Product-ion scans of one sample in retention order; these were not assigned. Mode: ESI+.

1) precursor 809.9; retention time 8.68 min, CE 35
697.1 : 0.094
716.9 : 0.151
734.4 : 0.049
744.5 : 0.090
752.9 : 0.074
774.7 : 0.043
791.3 : 0.137
792.2 : 0.856
793.0 : 1.000
794.0 : 0.064
809.8 : 0.219

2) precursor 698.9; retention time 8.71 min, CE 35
585.0 : 0.954
586.9 : 0.052
604.8 : 1.000
621.9 : 0.046
680.0 : 0.050
680.9 : 0.153

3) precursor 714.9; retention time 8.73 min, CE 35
601.0 : 1.000
620.9 : 0.144

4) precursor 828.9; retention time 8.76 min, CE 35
581.0 : 0.063
658.7 : 0.071
663.1 : 0.086
685.1 : 0.105
705.1 : 0.057
713.0 : 0.113
714.1 : 0.335
715.0 : 0.950
717.2 : 0.131
725.2 : 0.100
726.2 : 0.112
732.8 : 0.056
733.4 : 0.067
734.9 : 0.750
752.8 : 0.286
755.5 : 0.067
757.0 : 0.110
761.7 : 0.124
762.7 : 0.557
771.9 : 0.522
773.0 : 0.065
779.6 : 0.072
781.2 : 0.077
792.9 : 0.307
808.2 : 0.102
809.9 : 0.591
810.9 : 1.000
819.2 : 0.058

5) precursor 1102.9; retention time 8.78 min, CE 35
842.8 : 0.040
895.1 : 0.041
914.9 : 0.112
988.0 : 0.170
988.9 : 0.256
1008.7 : 1.000
1045.9 : 0.130
1082.8 : 0.089
1084.7 : 0.087

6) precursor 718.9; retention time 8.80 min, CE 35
603.9 : 0.061
605.0 : 0.103
607.1 : 0.044
625.0 : 0.072
701.0 : 1.000

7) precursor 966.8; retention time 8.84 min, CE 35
778.8 : 0.046
834.6 : 0.100
852.0 : 0.214
853.1 : 0.281
871.1 : 0.073
872.2 : 0.183
873.0 : 1.000
878.2 : 0.070
889.7 : 0.067
890.7 : 0.074
894.0 : 0.046
908.2 : 0.132
919.2 : 0.041
930.9 : 0.063
948.9 : 0.199
949.6 : 0.055
958.5 : 0.041

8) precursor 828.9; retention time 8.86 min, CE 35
545.9 : 0.056
640.6 : 0.060
663.2 : 0.048
714.0 : 0.345
715.1 : 0.660
733.1 : 0.047
734.9 : 0.465
738.1 : 0.099
742.5 : 0.058
752.8 : 0.207
761.9 : 0.140
763.1 : 0.105
771.2 : 0.665
772.1 : 0.164
772.9 : 0.109
773.6 : 0.114
781.1 : 0.044
782.1 : 0.151
790.4 : 0.057
792.0 : 0.056
797.0 : 0.046
801.6 : 0.043
809.0 : 0.082
810.2 : 0.326
811.1 : 1.000
828.7 : 0.074

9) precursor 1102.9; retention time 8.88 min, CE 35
842.6 : 0.047
873.0 : 0.046
905.1 : 0.055
913.0 : 0.064
915.0 : 0.115
917.0 : 0.102
932.5 : 0.088
952.2 : 0.049
954.6 : 0.052
987.5 : 0.127
989.0 : 0.098
1007.8 : 0.078
1008.8 : 1.000
1011.0 : 0.045
1014.1 : 0.048
1026.8 : 0.060
1027.4 : 0.040
1032.2 : 0.054
1046.1 : 0.174
1055.6 : 0.083
1056.6 : 0.065
1065.5 : 0.140
1066.1 : 0.058
1085.3 : 0.380
1102.7 : 0.058

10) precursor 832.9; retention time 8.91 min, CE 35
701.0 : 0.062
718.1 : 0.154
719.0 : 0.439
774.9 : 0.046
796.8 : 0.058
814.9 : 1.000

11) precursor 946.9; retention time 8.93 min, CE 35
675.2 : 0.042
687.1 : 0.219
722.8 : 0.067
800.0 : 0.067
807.8 : 0.217
815.0 : 0.420
830.8 : 0.097
833.1 : 0.422
852.1 : 0.217
853.0 : 1.000
863.7 : 0.066
871.0 : 0.153
881.9 : 0.059
889.0 : 0.105
890.0 : 0.108
890.7 : 0.121
891.7 : 0.111
892.4 : 0.050
899.8 : 0.048
910.3 : 0.164
919.6 : 0.242
921.0 : 0.122
927.9 : 0.237
928.8 : 0.588
929.4 : 0.368
937.0 : 0.121
947.0 : 0.161

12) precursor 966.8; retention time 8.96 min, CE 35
760.8 : 0.052
779.1 : 0.045
787.2 : 0.047
796.9 : 0.067
800.9 : 0.055
852.0 : 0.095
853.2 : 0.144
854.9 : 0.058
869.3 : 0.073
872.8 : 1.000
873.5 : 0.043
895.5 : 0.063
946.7 : 0.081
948.3 : 0.237
949.1 : 0.243
966.8 : 0.048

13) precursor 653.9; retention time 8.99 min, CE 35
283.1 : 0.081
376.9 : 0.118
464.5 : 0.111
472.3 : 0.046
523.0 : 0.149
539.0 : 0.260
539.8 : 0.252
541.1 : 0.046
546.7 : 0.044
550.6 : 0.077
557.7 : 0.063
559.0 : 0.419
559.9 : 0.274
568.1 : 0.065
575.0 : 0.255
577.9 : 0.309
582.4 : 0.072
596.3 : 0.078
607.2 : 0.162
609.6 : 0.195
613.1 : 0.068
614.2 : 0.062
634.1 : 0.092
635.1 : 1.000
636.2 : 0.756
644.1 : 0.200
644.9 : 0.396
653.8 : 0.075

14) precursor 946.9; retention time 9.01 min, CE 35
590.4 : 0.141
671.0 : 0.077
717.2 : 0.180
726.0 : 0.171
758.9 : 0.326
762.8 : 0.167
775.3 : 0.230
814.6 : 0.087
831.9 : 0.086
833.2 : 0.355
843.4 : 0.228
851.6 : 0.161
852.9 : 1.000
870.8 : 0.068
873.8 : 0.166
888.9 : 0.090
890.0 : 0.157
899.8 : 0.070
908.0 : 0.237
916.9 : 0.085
918.3 : 0.158
920.2 : 0.246
925.9 : 0.293
927.2 : 0.109
928.8 : 0.847
929.4 : 0.771
930.7 : 0.151
944.3 : 0.215

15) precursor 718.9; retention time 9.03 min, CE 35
604.1 : 0.057
605.2 : 0.121
624.7 : 0.052
701.0 : 1.000

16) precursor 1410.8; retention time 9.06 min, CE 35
1067.9 : 0.058
1168.6 : 0.043
1181.7 : 0.159
1182.9 : 0.060
1201.9 : 0.210
1222.8 : 0.254
1223.5 : 0.060
1253.5 : 0.053
1258.8 : 0.173
1275.0 : 0.108
1277.9 : 0.070
1296.1 : 0.628
1296.9 : 1.000
1315.8 : 0.382
1316.4 : 0.440
1324.7 : 0.155
1334.0 : 0.313
1338.1 : 0.052
1353.6 : 0.102
1373.2 : 0.061
1375.3 : 0.053
1389.5 : 0.131
1392.5 : 0.108
1393.2 : 0.064
1410.5 : 0.050

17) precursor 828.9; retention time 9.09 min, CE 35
640.4 : 0.135
691.5 : 0.119
714.0 : 0.287
714.9 : 0.806
715.6 : 0.277
725.4 : 0.155
734.4 : 0.639
735.2 : 0.972
735.9 : 0.108
752.4 : 0.290
753.2 : 0.257
761.8 : 0.308
762.5 : 0.243
763.1 : 0.249
771.2 : 0.434
772.1 : 0.104
781.1 : 0.155
782.1 : 0.154
787.1 : 0.151
790.7 : 0.240
791.9 : 0.191
792.7 : 0.161
807.8 : 0.162
809.9 : 0.521
811.0 : 1.000
819.3 : 0.180
819.9 : 0.113
828.9 : 0.378

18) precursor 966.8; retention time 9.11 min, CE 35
738.2 : 0.046
779.0 : 0.160
834.9 : 0.058
851.8 : 0.157
853.0 : 0.243
854.6 : 0.071
870.5 : 0.047
872.3 : 0.144
872.9 : 1.000
891.2 : 0.047
892.2 : 0.046
894.4 : 0.043
901.3 : 0.057
907.6 : 0.073
930.5 : 0.069
948.1 : 0.072
949.0 : 0.237
966.9 : 0.042

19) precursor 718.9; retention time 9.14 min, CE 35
604.0 : 0.054
605.0 : 0.105
607.0 : 0.064
625.0 : 0.063
701.0 : 1.000

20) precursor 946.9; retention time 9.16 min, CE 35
608.0 : 0.179
666.9 : 0.096
686.8 : 0.208
717.2 : 0.076
762.0 : 0.133
814.2 : 0.128
815.1 : 0.266
824.1 : 0.394
832.3 : 0.293
833.1 : 0.318
847.0 : 0.160
851.6 : 0.094
852.2 : 0.048
853.1 : 1.000
854.3 : 0.063
856.9 : 0.077
870.9 : 0.346
875.7 : 0.126
884.6 : 0.085
888.7 : 0.068
889.8 : 0.415
900.1 : 0.240
903.5 : 0.053
920.2 : 0.057
927.1 : 0.065
928.6 : 0.117
929.3 : 0.300
946.8 : 0.224

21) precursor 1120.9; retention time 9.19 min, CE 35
750.1 : 0.083
861.1 : 0.182
913.1 : 0.093
932.8 : 0.141
933.4 : 0.102
935.2 : 0.092
955.0 : 0.240
985.0 : 0.092
1006.1 : 0.209
1006.9 : 0.862
1012.5 : 0.085
1016.9 : 0.207
1026.2 : 0.375
1026.9 : 1.000
1042.4 : 0.071
1044.7 : 0.207
1047.6 : 0.097
1049.0 : 0.158
1062.4 : 0.353
1063.5 : 0.289
1073.2 : 0.235
1074.0 : 0.113
1080.7 : 0.070
1093.8 : 0.077
1101.1 : 0.339
1102.3 : 0.110
1103.0 : 0.156
1120.6 : 0.130

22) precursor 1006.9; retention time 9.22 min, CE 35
747.1 : 0.058
794.0 : 0.051
828.9 : 0.041
892.1 : 0.301
893.1 : 1.000
910.8 : 0.111
912.5 : 0.514
913.2 : 0.076
922.2 : 0.065
930.6 : 0.053
960.3 : 0.040
968.8 : 0.078
970.8 : 0.071
980.6 : 0.102
987.1 : 0.240
988.1 : 0.181
989.0 : 0.139

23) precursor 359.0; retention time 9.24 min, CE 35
268.0 : 0.089
269.0 : 0.176
270.1 : 0.281
271.2 : 0.076
287.8 : 0.078
327.1 : 0.093
341.0 : 1.000
358.8 : 0.072

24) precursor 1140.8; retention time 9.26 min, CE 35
766.5 : 0.055
858.7 : 0.091
897.0 : 0.150
953.1 : 0.047
954.8 : 0.109
966.2 : 0.049
970.8 : 0.053
976.7 : 0.074
985.7 : 0.103
991.0 : 0.208
1000.9 : 0.126
1004.1 : 0.271
1008.8 : 0.377
1024.9 : 0.099
1026.2 : 0.205
1027.1 : 0.369
1027.8 : 0.062
1046.0 : 0.414
1046.9 : 1.000
1063.5 : 0.084
1074.6 : 0.070
1083.7 : 0.126
1087.0 : 0.079
1094.4 : 0.069
1095.7 : 0.042
1104.1 : 0.352
1121.7 : 0.167
1122.9 : 0.569

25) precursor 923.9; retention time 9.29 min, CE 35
567.2 : 0.097
689.1 : 0.055
695.1 : 0.099
752.5 : 0.073
783.9 : 0.046
790.8 : 0.153
801.1 : 0.131
809.1 : 1.000
810.2 : 0.192
821.6 : 0.048
826.2 : 0.059
827.2 : 0.239
829.0 : 0.259
830.1 : 0.258
834.1 : 0.056
846.8 : 0.092
851.2 : 0.061
866.2 : 0.252
877.7 : 0.060
878.7 : 0.050
887.0 : 0.116
897.0 : 0.112
903.0 : 0.045
904.9 : 0.418
905.6 : 0.161
906.3 : 0.083
915.1 : 0.062
924.0 : 0.098

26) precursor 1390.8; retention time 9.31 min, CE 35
1016.1 : 0.063
1035.7 : 0.054
1108.3 : 0.044
1111.0 : 0.041
1183.0 : 0.049
1193.1 : 0.112
1218.7 : 0.271
1254.6 : 0.063
1276.0 : 0.464
1276.8 : 0.257
1293.9 : 0.080
1295.0 : 0.077
1296.0 : 0.187
1297.0 : 1.000
1311.2 : 0.060
1314.2 : 0.193
1316.3 : 0.044
1332.9 : 0.046
1338.3 : 0.096
1343.7 : 0.069
1344.3 : 0.106
1368.3 : 0.060
1371.7 : 0.044
1372.9 : 0.334

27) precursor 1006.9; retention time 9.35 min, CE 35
589.0 : 0.115
718.9 : 0.051
779.1 : 0.082
783.0 : 0.119
865.7 : 0.086
871.1 : 0.082
891.3 : 0.097
892.5 : 0.551
893.1 : 1.000
894.9 : 0.117
907.9 : 0.159
910.5 : 0.147
912.8 : 0.631
940.4 : 0.085
949.8 : 0.089
954.1 : 0.044
959.7 : 0.156
967.2 : 0.066
968.1 : 0.121
988.3 : 0.156
989.1 : 0.205
990.1 : 0.082
997.8 : 0.081
1006.7 : 0.041

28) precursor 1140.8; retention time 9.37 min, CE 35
822.9 : 0.086
890.6 : 0.070
932.8 : 0.073
952.8 : 0.124
968.8 : 0.241
990.3 : 0.198
993.1 : 0.127
999.0 : 0.075
1009.0 : 0.069
1010.9 : 0.076
1026.5 : 0.824
1027.3 : 0.088
1036.3 : 0.463
1044.6 : 0.110
1046.8 : 1.000
1082.8 : 0.078
1083.8 : 0.152
1087.0 : 0.401
1092.9 : 0.143
1093.9 : 0.213
1102.8 : 0.099
1105.1 : 0.207
1106.3 : 0.089
1119.3 : 0.160
1121.2 : 0.169
1122.1 : 0.098
1123.2 : 0.482
1130.6 : 0.117

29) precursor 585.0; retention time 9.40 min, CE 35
377.0 : 0.095
449.1 : 0.196
471.1 : 0.413
489.0 : 0.118
491.2 : 0.204
549.1 : 0.047
567.1 : 1.000
568.2 : 0.200

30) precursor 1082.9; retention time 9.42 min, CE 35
803.2 : 0.087
804.1 : 0.070
854.0 : 0.790
855.5 : 0.072
871.0 : 0.163
872.1 : 0.089
874.4 : 0.098
875.3 : 0.067
895.0 : 0.330
916.7 : 0.076
957.6 : 0.102
967.8 : 0.719
969.0 : 1.000
971.1 : 0.081
987.7 : 0.157
989.0 : 0.995
1012.1 : 0.105
1013.6 : 0.066
1017.1 : 0.171
1025.0 : 0.211
1042.7 : 0.060
1044.3 : 0.060
1046.9 : 0.116
1055.8 : 0.066
1062.9 : 0.069
1064.1 : 0.174
1065.2 : 0.573
1068.1 : 0.207

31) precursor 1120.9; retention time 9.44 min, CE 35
703.0 : 0.049
861.2 : 0.086
932.8 : 0.078
934.3 : 0.209
949.6 : 0.100
950.8 : 0.113
957.7 : 0.160
975.0 : 0.063
980.0 : 0.164
985.2 : 0.104
988.3 : 0.117
998.0 : 0.050
1004.2 : 0.084
1005.8 : 0.114
1007.1 : 1.000
1013.5 : 0.080
1026.5 : 0.610
1027.2 : 0.446
1038.2 : 0.067
1044.8 : 0.219
1046.3 : 0.076
1047.3 : 0.185
1062.1 : 0.234
1063.9 : 0.056
1069.7 : 0.110
1077.3 : 0.089
1101.3 : 0.182
1103.1 : 0.243

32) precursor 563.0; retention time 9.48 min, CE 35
545.0 : 1.000
562.9 : 0.054

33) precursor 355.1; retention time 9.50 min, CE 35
267.0 : 1.000
285.0 : 0.175
336.9 : 0.211

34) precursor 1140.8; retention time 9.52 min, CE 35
896.7 : 0.079
930.9 : 0.093
933.2 : 0.130
971.2 : 0.111
990.9 : 0.327
992.4 : 0.228
1000.1 : 0.163
1005.2 : 0.081
1017.5 : 0.228
1021.0 : 0.104
1025.8 : 0.229
1027.1 : 0.602
1046.6 : 1.000
1047.3 : 0.562
1050.6 : 0.097
1065.2 : 0.132
1082.3 : 0.148
1084.0 : 0.217
1086.5 : 0.187
1091.4 : 0.133
1094.0 : 0.248
1097.1 : 0.104
1104.7 : 0.629
1114.7 : 0.098
1122.2 : 0.821
1123.2 : 0.474
1123.8 : 0.323
1138.6 : 0.117

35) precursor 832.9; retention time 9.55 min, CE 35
718.0 : 0.160
719.1 : 0.557
814.3 : 0.064
815.0 : 1.000

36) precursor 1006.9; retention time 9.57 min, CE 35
819.1 : 0.042
875.2 : 0.061
892.9 : 1.000
903.1 : 0.043
910.6 : 0.044
912.0 : 0.079
913.1 : 0.117
930.1 : 0.046
949.4 : 0.059
959.8 : 0.070
989.0 : 0.206
997.7 : 0.056

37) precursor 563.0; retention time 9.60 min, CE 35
545.0 : 1.000
563.0 : 0.050

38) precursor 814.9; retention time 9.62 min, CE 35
607.0 : 0.169
701.0 : 0.576
721.0 : 1.000

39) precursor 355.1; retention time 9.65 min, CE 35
267.0 : 1.000
285.0 : 0.167
337.0 : 0.194
339.0 : 0.043

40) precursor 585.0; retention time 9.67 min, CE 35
377.1 : 0.122
449.0 : 0.208
471.0 : 0.545
489.0 : 0.121
491.0 : 0.299
549.1 : 0.049
566.5 : 0.080
567.1 : 1.000
568.1 : 0.183
585.0 : 0.042

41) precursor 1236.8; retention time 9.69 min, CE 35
936.8 : 0.074
954.7 : 0.184
986.9 : 0.065
1007.7 : 0.098
1009.0 : 0.469
1029.1 : 0.055
1046.7 : 0.042
1049.0 : 0.198
1070.7 : 0.124
1086.8 : 0.083
1110.9 : 0.045
1121.9 : 1.000
1123.0 : 0.945
1127.3 : 0.043
1141.0 : 0.128
1142.4 : 0.325
1143.0 : 0.804
1159.8 : 0.210
1169.9 : 0.110
1178.7 : 0.076
1180.2 : 0.083
1191.2 : 0.073
1216.8 : 0.051
1217.8 : 0.193
1219.0 : 0.145

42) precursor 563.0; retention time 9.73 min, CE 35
545.0 : 1.000
563.0 : 0.058

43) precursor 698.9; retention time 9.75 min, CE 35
584.4 : 0.069
585.1 : 1.000
604.2 : 0.111
605.0 : 0.641
622.2 : 0.058
680.3 : 0.062
681.1 : 0.159

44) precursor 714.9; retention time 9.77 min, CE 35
600.9 : 1.000
621.0 : 0.158

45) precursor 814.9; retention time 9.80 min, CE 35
607.0 : 0.211
700.9 : 0.626
721.0 : 1.000

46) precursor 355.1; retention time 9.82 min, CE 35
267.1 : 1.000
285.0 : 0.169
337.0 : 0.212
339.2 : 0.041

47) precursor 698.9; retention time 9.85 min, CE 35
585.0 : 1.000
603.0 : 0.048
604.1 : 0.107
604.9 : 0.476
680.1 : 0.050
681.0 : 0.110

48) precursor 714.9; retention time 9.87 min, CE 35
600.9 : 1.000
621.2 : 0.118

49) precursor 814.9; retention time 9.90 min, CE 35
607.1 : 0.179
701.0 : 0.599
721.0 : 1.000

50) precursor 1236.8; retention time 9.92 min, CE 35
986.6 : 0.044
990.6 : 0.192
992.5 : 0.084
1008.9 : 0.143
1010.6 : 0.090
1011.2 : 0.160
1028.7 : 0.044
1048.8 : 0.041
1049.7 : 0.086
1086.9 : 0.311
1101.2 : 0.047
1105.5 : 0.102
1116.5 : 0.143
1122.7 : 1.000
1126.8 : 0.084
1132.4 : 0.261
1138.8 : 0.101
1139.5 : 0.056
1141.9 : 0.141
1142.7 : 0.833
1160.7 : 0.046
1165.0 : 0.106
1180.7 : 0.098
1200.5 : 0.050
1218.1 : 0.309
1219.1 : 0.129
1236.5 : 0.051

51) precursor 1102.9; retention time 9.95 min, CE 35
815.9 : 0.044
842.9 : 0.069
860.6 : 0.049
862.6 : 0.082
892.5 : 0.043
914.6 : 0.190
943.6 : 0.081
956.0 : 0.098
961.1 : 0.062
970.8 : 0.081
988.0 : 0.314
989.0 : 0.485
1008.2 : 0.369
1009.0 : 1.000
1026.0 : 0.061
1032.0 : 0.067
1045.6 : 0.545
1053.9 : 0.044
1055.2 : 0.043
1064.5 : 0.128
1075.6 : 0.077
1084.0 : 0.136
1085.0 : 0.513

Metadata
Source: Homo sapiens
MS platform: Thermo LTQ XL
Preparation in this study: Sweat pooled, frozen, lyophilized; SDS-PAGE in 2 gels (175 ug peptides or 2 ug protein), slices excised, in-gel digested, reversed-phase nanoLC-MS/MS (Easy-Spray PepMap) on LTQ XL.
Sample: fraction: gel slice M; material: sweat; treatment: exercise on treadmill; method: gel loaded with 2ug_Protein
Data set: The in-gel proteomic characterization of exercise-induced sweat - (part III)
